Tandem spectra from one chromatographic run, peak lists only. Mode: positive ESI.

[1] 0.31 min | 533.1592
<MZ>381.0750 363.1033 362.0993 354.0996 353.0941 344.0892 332.0891 321.0499 281.0727 280.0433 279.0392 272.0674 263.0612 261.0291 254.0568 251.0610 242.0576 237.0321 219.0198 209.0520 200.0459 192.0452 191.0404 182.0350 173.0278 170.0340 161.0302 97.0289</MZ>
<rel_int>10 9 100 6 56 17 6 21 40 6 24 63 42 10 5 5 5 5 6 5 57 5 80 24 8 8 12 5</rel_int>

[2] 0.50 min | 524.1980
<MZ>480.1035 365.1105 362.0925 286.0062 279.0864 276.9985 275.0596 264.0746 261.0266 245.9886 186.0950 184.0754 183.0835 182.0822 180.0507 166.0566 165.0999 165.0551 155.0338 147.0429 145.0510 136.0763 126.0601 123.0435 119.0470 119.0171 115.0731 91.0545</MZ>
<rel_int>4 6 4 4 4 8 4 4 4 4 4 16 6 76 11 12 4 100 4 10 4 69 5 22 7 4 4 4</rel_int>

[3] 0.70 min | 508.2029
<MZ>167.0900 166.0870 163.0607 150.0679 149.0604 145.0489 131.0491 121.0840 120.0809 104.0603 103.0541 98.1258</MZ>
<rel_int>8 79 3 4 9 4 3 12 100 2 4 2</rel_int>

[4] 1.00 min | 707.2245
<MZ>644.0037 592.9044 580.0417 577.1393 533.0173 528.0952 495.0005 475.0735 449.9389 420.0596 366.1083 365.1864 365.1041 364.9167 358.9605 241.0635 204.0885 203.0524 186.0781 184.0750 179.0184 169.0491 168.0659 163.0656 157.0826 151.0429 146.0498 138.0525</MZ>
<rel_int>8 9 9 8 9 8 10 8 9 10 38 12 100 10 11 9 16 9 10 8 10 9 10 10 8 8 9 8</rel_int>

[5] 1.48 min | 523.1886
<MZ>477.8808 463.1283 413.4693 410.0126 372.8654 371.0061 369.4151 360.9556 342.8714 339.0320 329.0775 320.8787 311.9472 310.9229 300.9894 291.0238 272.9836 250.9559 214.9747 202.0509 185.0337 182.0802 181.0715 164.9213 149.0584 143.0385 141.0721 127.0419</MZ>
<rel_int>7 7 10 7 7 7 8 7 7 7 14 9 8 9 7 11 8 9 7 7 9 18 100 7 7 7 8 9</rel_int>

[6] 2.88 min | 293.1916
<MZ>283.1562 228.1202 212.8843 203.1126 202.9532 202.1068 197.1224 193.1323 184.1694 173.0345 171.1231 169.1321 146.0510 145.0492 127.0397 124.1187 123.1168 121.0967 110.0958 105.0551 103.0942 102.0915 101.0265 99.0413 96.0885 84.0844 81.0686 48.9900</MZ>
<rel_int>7 9 8 10 13 97 7 8 13 8 7 11 7 100 8 14 43 9 7 9 9 70 16 7 7 8 17 7</rel_int>

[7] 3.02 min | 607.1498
<MZ>330.0702 329.0668 304.0705 303.0666 302.0760 301.0729 279.0912 226.0243</MZ>
<rel_int>2 12 2 8 17 100 3 5</rel_int>

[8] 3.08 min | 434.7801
<MZ>398.3199 349.1073 346.9249 334.7379 331.1289 327.2341 324.2117 305.9482 289.0638 285.1862 284.1877 277.9191 228.1262 203.1090 202.1082 190.9314 162.0761 160.0589 145.0497 143.0820 140.1458 139.0958 123.1177 103.1184 102.0913 99.0495 95.0838 81.0677</MZ>
<rel_int>9 10 8 9 8 8 10 8 10 11 10 8 11 19 100 7 13 9 30 8 7 10 23 8 41 12 13 10</rel_int>

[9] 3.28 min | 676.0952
<MZ>630.3303 629.3218 601.3361 501.2835 500.2822 472.2855 387.2014 292.1666 276.1574 258.1490 257.1640 241.1276 240.1346 239.1504 217.0834 201.1217 199.0716 195.1089 189.0880 173.1265 171.0779 157.0588 147.1116 147.0758 136.0756 129.1013 102.0553 86.0965</MZ>
<rel_int>38 100 35 37 96 45 62 47 41 44 37 43 75 35 86 72 69 36 57 78 48 53 46 67 46 94 62 55</rel_int>

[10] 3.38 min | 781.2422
<MZ>781.2370 637.1879 637.1691 636.1850 635.1802 475.1332 474.1380 473.1906 473.1335 455.1354 437.1122 383.0902 375.0694 358.1925 355.0853 354.0942 353.0914 336.0738 318.0647 312.0827 311.0822 310.2005 273.9066 268.1015 226.1533 218.0219 156.0782 156.0113</MZ>
<rel_int>19 9 9 17 36 20 29 11 100 10 13 11 9 10 8 10 66 10 24 16 61 7 8 8 10 9 26 24</rel_int>

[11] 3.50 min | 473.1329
<MZ>473.1315 383.1032 377.0913 353.0910 335.0829 318.0634 311.0794 286.0928 281.9695 255.1040 254.1014 246.1107 218.0229 217.9516 198.0236 159.0668 158.0080 156.0768 156.0142 153.0440 147.0265 145.1046 137.0471 135.0685 134.0602 124.9473 124.0400 108.0439</MZ>
<rel_int>39 10 8 29 13 20 21 19 9 13 18 13 23 8 9 11 9 100 18 8 9 13 21 9 15 9 20 43</rel_int>

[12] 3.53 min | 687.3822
<MZ>658.3672 572.8339 572.3318 519.2697 511.2860 449.2375 448.2316 413.7324 379.1777 365.2090 325.1852 283.1818 282.1833 263.1364 252.1069 230.1143 212.1445 212.1036 211.1444 205.1193 202.1190 195.0788 186.0854 183.1501 178.0510 168.0716 119.0811 110.0728</MZ>
<rel_int>14 18 24 26 20 15 40 21 19 28 20 17 19 14 17 100 16 18 40 15 17 77 16 61 15 16 82 29</rel_int>

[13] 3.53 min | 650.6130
<MZ>639.3455 616.2571 544.7977 508.3454 312.2244 298.1977 296.1957 277.0853 227.1045 226.1561 226.1190 215.1401 211.1448 205.1472 201.1219 200.1443 199.1440 199.1109 198.1253 197.1293 185.0930 183.1508 181.0958 171.1499 169.1341 136.0755 129.1025 115.0856</MZ>
<rel_int>22 22 21 22 35 21 31 23 56 29 59 21 28 20 42 38 100 22 31 64 20 21 30 91 44 24 41 41</rel_int>

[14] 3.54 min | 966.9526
<MZ>966.9634 869.4222 673.3328 653.3347 560.2523 542.2470 541.2711 524.2272 474.2233 473.2245 455.2083 448.1778 440.2146 439.2185 413.2090 345.1829 326.1700 310.1733 308.1646 302.1720 299.1676 243.1369 231.0981 215.1398 213.0873 187.1436 173.1311 86.0957</MZ>
<rel_int>19 22 34 24 39 34 32 24 20 33 36 22 26 27 21 32 100 46 30 20 23 37 46 27 33 27 24 22</rel_int>

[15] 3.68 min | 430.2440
<MZ>430.2451 276.9687 242.1385 227.0604 217.1261 216.1244 202.1122 176.0936 176.0762 160.0693 159.0655 156.1050 155.0364 149.0438 141.0721 129.1071 123.1193 116.0401 115.0396 102.0922 101.0265 99.0420 96.1119 96.0924 92.0668 81.0739 73.0045 62.0054</MZ>
<rel_int>8 5 19 4 16 100 5 6 5 5 48 4 4 3 5 4 17 6 20 9 4 12 3 4 6 5 4 4</rel_int>

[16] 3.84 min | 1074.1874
<MZ>987.4564 979.1253 902.0875 839.8448 762.9958 672.4035 667.3124 401.2392 387.2477 387.1794 385.2450 351.6990 337.0952 288.1819 287.1790 286.1763 269.1677 246.8884 244.0920 211.1442 189.1243 187.1451 184.1531 183.1490 169.1346 133.0622 120.9793 86.0964</MZ>
<rel_int>3 4 5 3 3 3 2 4 3 3 5 3 3 3 15 100 4 3 3 25 14 3 3 33 3 5 3 4</rel_int>

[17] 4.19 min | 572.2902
<MZ>570.3423 552.3384 436.1777 396.1462 351.2544 308.9813 277.2260 270.1831 243.0182 229.1487 216.1246 211.1445 186.0191 185.0781 184.0760 173.0222 155.1096 155.0140 151.1134 149.0099 145.0541 135.1315 125.0004 111.0840 111.0526 109.1005 95.0909 54.8909</MZ>
<rel_int>15 9 9 15 16 8 11 10 10 18 18 8 10 18 100 13 18 8 9 9 9 9 9 8 8 12 10 9</rel_int>

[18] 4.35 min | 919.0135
<MZ>862.4802 579.3192 572.3286 512.3541 468.2337 464.2238 448.2312 420.2394 405.2288 381.2485 365.2017 313.1879 296.1581 282.1825 280.1644 230.1137 206.1240 205.1250 202.1149 200.1018 199.1826 197.1290 185.0878 183.1462 169.1356 136.0761 101.0732 86.1087</MZ>
<rel_int>38 40 42 39 42 52 50 48 58 64 77 69 39 52 38 89 42 58 42 100 53 53 36 54 71 69 45 39</rel_int>

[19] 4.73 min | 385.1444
<MZ>351.0763 326.3640 278.8309 276.2016 263.0614 253.1427 231.1160 228.0979 215.0963 214.1014 210.9194 205.0513 204.0579 203.0545 200.1210 199.1085 198.1038 187.0617 186.1086 186.0354 170.0222 159.0368 122.0746 118.0735 107.0510 92.0571 91.0548 48.0732</MZ>
<rel_int>12 11 8 9 8 8 8 8 26 59 11 9 8 10 24 19 100 10 16 24 8 9 8 9 11 8 10 8</rel_int>

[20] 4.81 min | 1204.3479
<MZ>1059.6147 901.9849 713.3657 688.3879 687.8824 687.3872 648.8768 648.3849 639.3638 625.3749 624.3693 513.2937 511.2894 507.2271 486.2371 483.2947 469.2791 440.2621 436.2602 408.2632 327.1644 309.1568 244.1662 226.1190 211.1456 198.1257 183.1512 115.0845</MZ>
<rel_int>17 15 15 31 36 52 14 19 14 16 34 13 34 15 38 15 31 18 42 32 34 15 28 100 27 22 37 18</rel_int>

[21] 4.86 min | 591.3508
<MZ>280.1996 279.1944 278.1917 234.1371 233.1334 191.0858 179.0849 155.0857 117.0712 105.0702</MZ>
<rel_int>3 25 100 4 19 3 2 2 4 4</rel_int>

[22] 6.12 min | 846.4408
<MZ>438.1967 437.1922 422.2331 417.2153 416.2142 415.2101 295.1153 282.1490 281.1391 273.8771 247.1314 233.1309 198.0525 147.0643 145.0484 136.0837 135.1109 135.0805 133.0645 129.0525 120.0897 119.0858 117.0706 111.0383 108.9618 95.0487 91.0577 71.9500</MZ>
<rel_int>4 48 4 6 22 65 11 4 15 4 4 4 4 14 4 9 4 49 4 11 9 100 5 5 3 4 6 4</rel_int>

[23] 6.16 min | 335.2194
<MZ>335.2184 294.2449 259.2094 231.1367 227.1018 217.0514 195.1014 186.9254 185.1414 180.1340 178.1333 174.1471 173.0942 169.1004 169.0694 166.0754 164.9975 163.1108 150.0791 149.1017 139.0767 130.9996 122.1053 118.0820 117.0667 117.0517 105.0712 95.0849</MZ>
<rel_int>100 19 19 11 11 11 12 12 12 11 14 13 11 12 12 12 11 11 12 11 11 11 11 11 11 21 12 15</rel_int>

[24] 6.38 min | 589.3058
<MZ>466.2271 400.2525 353.1248 352.1228 334.1118 329.1261 328.1186 311.1255 310.1161 309.1485 298.1087 296.1310 294.2091 293.2163 289.1466 286.1799 272.1624 254.1561 247.1523 246.1451 204.0404 190.9544 182.0268 151.1100 124.0881 120.9575 97.0654 95.0844</MZ>
<rel_int>23 16 15 28 24 19 35 19 31 16 23 15 18 22 100 17 16 23 15 19 19 17 42 29 25 36 15 18</rel_int>

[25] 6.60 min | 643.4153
<MZ>641.2816 514.6505 503.2644 463.2027 447.1218 363.2972 355.2149 355.1873 335.2288 334.2052 333.2469 333.2047 304.9402 301.1752 287.1131 286.9178 286.1405 279.2357 279.1195 258.1898 219.1035 218.0191 181.0799 156.0782 123.1136 119.0821 94.9519 65.0408</MZ>
<rel_int>6 6 6 7 6 6 6 14 6 20 6 100 6 6 7 6 5 6 6 6 6 6 11 7 5 6 5 6</rel_int>

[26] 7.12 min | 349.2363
<MZ>349.2361 347.2621 343.1809 334.1855 304.1881 291.1530 278.2143 266.9059 249.1455 241.2026 215.0595 212.1629 209.0905 188.1238 187.0320 183.1163 169.1268 165.0874 161.0615 161.0211 159.1173 148.0845 147.1233 145.1025 137.0963 131.0887 97.9546 96.0925</MZ>
<rel_int>100 7 9 7 8 7 6 7 7 6 8 9 6 10 7 8 7 7 6 8 7 8 7 8 8 7 8 7</rel_int>

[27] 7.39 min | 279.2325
<MZ>279.2340 252.2425 233.1442 224.9478 218.1155 201.1619 181.1606 179.0850 171.0322 169.1223 167.0316 166.9828 162.0873 150.0273 149.0243 147.8257 146.9714 132.1538 131.0880 124.9002 123.0407 121.0271 109.1011 107.0840 105.0705 95.0896 83.0847 79.0013</MZ>
<rel_int>3 3 5 4 5 3 3 5 3 5 3 3 4 14 100 3 3 3 6 4 4 17 7 4 4 4 6 4</rel_int>

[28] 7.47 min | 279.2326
<MZ>258.9380 219.0595 205.1026 201.0492 191.0817 189.0681 179.0875 167.0324 160.1091 150.0266 149.1285 149.0948 149.0231 147.1162 135.0774 129.0711 124.0883 122.1034 121.0313 117.0713 115.0519 111.0845 105.0701 94.0754 93.0725 91.0557 79.0542 75.0551</MZ>
<rel_int>4 7 7 4 10 5 4 6 5 13 6 4 100 4 4 5 4 4 15 5 4 5 6 5 10 6 4 4</rel_int>

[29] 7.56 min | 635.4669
<MZ>635.4667 597.4811 479.1912 433.2086 425.2641 424.2603 407.2587 385.2781 379.1806 353.9207 351.2705 351.2295 338.1801 337.2409 335.1263 285.2454 279.2431 277.2039 264.2657 262.1888 249.0452 225.0105 223.0142 211.2060 196.9886 174.9980 157.0703 113.1305</MZ>
<rel_int>100 6 10 8 17 7 6 9 5 6 6 8 6 7 8 9 6 5 5 5 7 5 5 6 7 6 6 5</rel_int>

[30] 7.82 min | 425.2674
<MZ>425.2652 409.2603 379.2181 365.1899 351.1734 330.8577 315.8035 308.9108 291.0714 281.1262 245.0707 240.1878 219.0775 212.1736 191.1045 186.1305 179.0663 173.1313 149.1361 147.0437 144.9971 134.1033 132.0829 123.0785 112.9550 109.0928 103.0639 81.0695</MZ>
<rel_int>100 11 7 8 14 7 8 9 10 7 10 10 9 14 10 10 7 12 10 10 9 11 13 9 13 15 10 13</rel_int>

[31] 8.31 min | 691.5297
<MZ>691.5305 686.3235 480.2609 479.2510 463.2360 461.2404 454.3061 453.3022 452.3069 436.2920 423.2239 405.2157 387.2065 379.2627 365.0983 360.2366 359.2375 349.1834 314.2762 313.2752 243.0185 241.0183 240.1297 239.2365 221.2276 157.0667 109.1025 95.0852</MZ>
<rel_int>100 1 1 2 1 4 3 4 2 2 2 4 3 4 1 2 2 1 4 7 2 4 2 3 2 2 2 2</rel_int>

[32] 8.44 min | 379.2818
<MZ>379.2820 377.1382 362.3088 287.1270 267.0843 258.2316 240.9030 232.0751 199.0252 192.1032 191.1099 189.0060 187.0645 181.0507 176.9868 175.1089 174.0321 163.0097 160.0010 159.0394 153.0897 153.0202 146.0113 143.0051 136.9915 121.0995 95.0857 84.8973</MZ>
<rel_int>100 14 11 12 10 11 11 21 23 13 11 14 10 10 12 14 12 11 10 12 11 11 11 21 10 14 22 12</rel_int>

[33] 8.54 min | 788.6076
<MZ>788.6095 718.5366 623.1329 603.5272 477.0584 370.7830 350.2677 342.3037 337.0209 323.3286 320.8649 272.2619 271.2561 232.9686 221.1352 206.9366 184.2093 184.0730 177.1168 169.0977 162.9991 156.1418 147.0986 141.1661 136.9934 133.0866 131.0337 88.9800</MZ>
<rel_int>32 11 13 22 11 12 11 12 11 12 10 12 13 11 16 10 11 100 14 10 11 12 11 14 16 14 11 14</rel_int>

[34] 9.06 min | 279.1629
<MZ>253.1011 252.2385 233.1328 219.0603 218.1039 217.1055 207.1166 203.8824 202.0501 192.0886 189.0728 184.1686 179.1239 178.0846 175.1528 170.0940 167.0383 155.0875 150.0287 149.0599 149.0254 134.1069 125.0925 123.0444 121.0292 117.0713 114.1380 91.0539</MZ>
<rel_int>8 8 20 9 7 9 9 8 8 8 9 8 10 9 9 9 10 8 23 11 100 17 9 8 15 17 10 15</rel_int>

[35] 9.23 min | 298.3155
<MZ>298.3161 296.3124 263.2403 254.2888 246.2278 239.1580 234.9041 233.1555 224.0998 217.1349 203.8811 200.9709 195.9109 195.8831 192.8706 186.8966 186.2232 185.8978 184.8945 180.0897 144.1440 142.1225 123.1314 121.1281 102.0965 98.1039 97.1062 96.0902</MZ>
<rel_int>100 8 7 7 7 7 8 7 6 8 6 9 8 9 6 6 6 8 18 6 9 9 10 10 17 8 8 7</rel_int>

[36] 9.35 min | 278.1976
<MZ>238.2528 233.1367 221.1376 219.0555 218.1145 213.8761 213.1122 205.1098 204.1004 203.0904 191.0897 178.0811 177.1123 173.0512 172.1632 167.0376 164.9350 151.0119 150.0299 149.0640 149.0276 144.0967 133.1089 128.9337 128.0661 121.0304 105.0729 91.0568</MZ>
<rel_int>10 12 10 12 11 11 10 11 10 20 19 18 9 14 12 10 11 10 29 9 100 11 11 10 13 13 15 13</rel_int>

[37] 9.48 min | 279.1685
<MZ>261.1668 255.9153 240.2776 233.1402 218.1146 204.0478 192.1009 191.1058 182.1192 178.0777 160.0909 150.0317 149.0280 130.0837 125.1014 123.1206 121.0332 117.0724 111.0520 108.0456 108.0311 105.0784 101.0625 95.0903 87.0469 81.0252 76.9096 58.9923</MZ>
<rel_int>5 5 6 8 18 5 12 7 5 5 5 11 100 6 7 6 16 6 6 5 5 6 10 6 11 5 5 7</rel_int>

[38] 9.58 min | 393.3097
<MZ>393.3095 391.3228 310.3085 297.1961 259.0930 253.9227 248.1059 205.2084 199.1541 191.0057 184.8919 167.0354 157.0260 153.1361 151.1183 151.0303 150.1399 150.0327 149.1405 149.0285 135.0805 131.0061 128.0853 122.0324 121.0324 115.0809 107.0542 90.9836</MZ>
<rel_int>24 8 6 6 6 7 8 8 6 8 8 10 8 8 7 6 6 13 6 100 6 6 7 6 12 7 7 7</rel_int>

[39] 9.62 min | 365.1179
<MZ>365.1180 349.1278 347.1048 345.1390 342.9562 327.2266 322.1938 321.2917 315.0124 305.1026 271.0974 259.1034 257.2444 241.1084 218.8728 207.1213 185.0506 184.8982 183.0818 181.0861 179.1014 158.9669 149.0282 143.0932 141.0437 137.1403 125.0042 91.0578</MZ>
<rel_int>100 12 9 12 9 11 11 12 10 10 11 8 11 12 10 8 9 26 8 8 11 12 9 9 9 11 7 11</rel_int>

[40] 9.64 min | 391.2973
<MZ>389.3540 389.2726 389.2105 388.3043 380.2342 317.9870 293.1878 279.1992 255.0677 237.0914 236.1282 226.9574 199.1803 193.1997 190.9077 186.1205 184.8967 181.1693 173.1057 172.1003 168.0793 158.9710 151.0310 150.0360 149.0287 148.8864 121.0336 89.0602</MZ>
<rel_int>12 12 7 8 7 7 9 7 10 8 7 7 11 9 7 9 8 8 8 7 7 14 10 12 100 7 8 7</rel_int>

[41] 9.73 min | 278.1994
<MZ>235.1744 234.1451 233.1371 218.1158 217.1250 203.0885 201.0561 193.1151 192.0971 191.0941 189.1877 179.0910 178.0878 167.0442 163.0898 155.0933 153.0761 150.0362 149.0301 148.9842 141.0730 140.1490 130.0892 121.0335 119.0025 117.0748 105.0740 88.0804</MZ>
<rel_int>11 8 12 12 9 9 12 8 9 15 9 12 10 10 9 11 11 9 100 9 9 11 10 25 9 14 8 12</rel_int>

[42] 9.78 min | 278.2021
<MZ>233.1435 231.1157 221.1589 218.1181 205.1119 204.0977 197.0209 195.1476 193.1284 192.0994 191.0946 179.0889 178.0840 172.1041 169.9613 165.0781 163.1529 161.1456 153.0733 151.1124 150.0313 149.0295 144.0871 135.1231 121.0341 117.0759 105.0774 87.0496</MZ>
<rel_int>10 7 7 15 15 7 8 8 7 8 22 7 15 8 6 7 7 11 8 8 12 100 7 7 12 8 7 8</rel_int>

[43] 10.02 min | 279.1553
<MZ>233.9045 233.1299 221.1032 214.1622 205.1010 204.0850 201.0443 194.1334 192.0838 191.0840 180.0917 179.8250 179.0874 177.0581 158.0831 149.0243 147.0784 140.1550 121.0282 119.0822 117.0704 113.0647 109.1010 108.0446 108.0219 106.0701 92.0495 91.0624</MZ>
<rel_int>11 13 12 10 36 11 27 10 13 26 12 11 13 12 12 100 11 15 11 13 16 12 13 14 12 11 15 17</rel_int>

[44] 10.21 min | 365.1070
<MZ>365.1082 363.2602 363.2266 363.1645 363.0486 348.1714 307.1481 305.0916 277.2181 273.2245 263.2368 261.2249 242.1645 237.1639 231.0657 209.0969 205.1234 184.8893 181.1237 167.0425 165.1595 158.9624 151.1119 142.1419 136.0746 123.1165 90.9775 85.0296</MZ>
<rel_int>100 11 16 12 15 12 12 13 11 11 13 11 11 10 19 14 10 14 12 16 13 14 11 15 15 10 13 19</rel_int>

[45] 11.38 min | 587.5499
<MZ>587.5479 585.7162 585.6008 585.5369 585.2112 584.4709 583.1116 544.4798 475.2960 459.4051 425.3453 357.1562 308.9187 306.2656 291.2385 281.1370 275.1201 268.2202 266.1731 265.1396 219.1223 217.0878 211.0906 205.1147 189.0578 137.1013 133.0882 114.0587</MZ>
<rel_int>100 7 8 8 10 6 10 9 9 9 8 9 8 7 10 8 8 12 11 7 10 8 11 9 11 8 11 12</rel_int>

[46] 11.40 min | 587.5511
<MZ>587.5523 585.4807 585.4182 585.3459 503.2402 502.2151 497.2869 458.1917 437.1263 435.2788 377.0624 365.1079 355.0856 337.2495 315.2749 244.2444 239.1454 217.1055 213.0127 197.0840 190.9677 182.1121 169.0497 158.9623 151.1069 151.0703 135.1185 115.0736</MZ>
<rel_int>100 7 5 6 7 6 7 7 5 6 6 6 7 6 5 5 6 7 5 6 13 8 7 6 5 6 7 5</rel_int>

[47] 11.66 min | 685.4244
<MZ>685.4247 683.4264 675.1082 666.4696 665.4397 660.2936 652.5067 644.0042 619.8697 609.4633 554.3265 552.3184 544.7296 500.8525 497.2661 496.2606 481.1775 463.2692 343.2186 259.1262 231.9021 191.0246 184.2125 168.9174 162.9946 158.0759 148.9828 133.0857</MZ>
<rel_int>100 2 2 2 2 2 2 2 2 2 3 2 2 1 1 3 1 1 2 1 1 1 2 2 2 1 2 2</rel_int>

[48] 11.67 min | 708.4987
<MZ>708.4894 705.4332 668.2911 666.4466 665.4512 664.4492 663.4446 640.1257 609.3885 608.3868 607.3799 605.8109 553.3280 552.3255 551.3193 535.8170 497.2676 496.2594 495.4310 495.2579 441.2005 440.1953 439.2008 365.1078 363.1626 299.1942 194.0753 162.9996</MZ>
<rel_int>11 8 6 7 13 60 83 6 15 46 90 6 8 57 100 6 6 37 6 71 6 9 13 14 6 6 6 7</rel_int>

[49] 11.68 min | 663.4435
<MZ>663.4415 661.4524 661.4025 609.3921 608.3841 607.3834 553.3235 552.3171 551.3220 551.1695 496.2539 495.2592 439.1979 383.1345 377.1944 308.0891 274.1006 233.1782 195.1068 175.1442 166.9904 161.0160 158.9588 133.0834 132.9298 121.0627 120.0848 117.0889</MZ>
<rel_int>18 10 10 13 29 20 10 46 72 10 32 100 31 27 10 11 13 10 10 11 10 10 11 13 10 10 11 10</rel_int>

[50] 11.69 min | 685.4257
<MZ>685.4255 683.2146 683.1678 665.4457 664.4330 609.3898 553.3303 552.3256 498.2704 497.2692 496.2586 495.2516 339.9612 315.2128 315.0575</MZ>
<rel_int>100 1 1 1 1 1 2 1 1 1 1 1 1 1 1</rel_int>

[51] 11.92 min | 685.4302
<MZ>685.4308 683.4316 603.4155 597.8860 546.3726 481.0852 471.0966 459.2894 452.7777 429.2690 414.1981 383.3606 359.2110 346.8814 343.2275 336.1914 255.1564 237.1060 215.1597 197.1098 197.0818 184.8836 175.1313 162.9965 133.0867 130.1608 123.0401 109.0732</MZ>
<rel_int>100 13 14 15 13 12 13 15 17 13 13 16 17 15 14 13 12 13 13 13 12 14 15 13 13 16 14 15</rel_int>

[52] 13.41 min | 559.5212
<MZ>559.5200 557.4604 515.3220 514.2756 492.0669 445.0764 443.2456 425.2031 422.2855 386.2553 335.1837 327.1064 323.1601 287.1895 287.1591 279.1814 258.9845 228.0484 217.0833 207.0701 186.1180 172.0970 158.9627 155.0720 148.9805 144.0421 123.0483 118.9703</MZ>
<rel_int>100 7 8 7 7 7 7 9 7 7 7 8 7 6 7 8 9 7 7 7 8 6 7 9 8 7 7 7</rel_int>

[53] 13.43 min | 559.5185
<MZ>559.5195 556.2469 521.3230 514.4019 505.3530 451.0091 379.2165 376.8975 354.9779 327.2200 249.1247 232.0856 205.1068 194.0822 185.0700 179.1472 172.0981 168.8977 162.9067 158.9727 148.9841 133.0931 129.1079 107.0887 105.0008 104.9865 90.9739 87.0451</MZ>
<rel_int>100 5 6 7 6 5 6 5 7 5 6 6 5 5 8 6 5 5 5 6 5 7 5 8 5 6 5 7</rel_int>

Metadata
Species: Homo sapiens
MS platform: maXis
Sample: method: RPLC positive mode, maXis impact HD; material: breast milk
Title: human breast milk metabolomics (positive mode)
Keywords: breast milk, prenatal, drugs
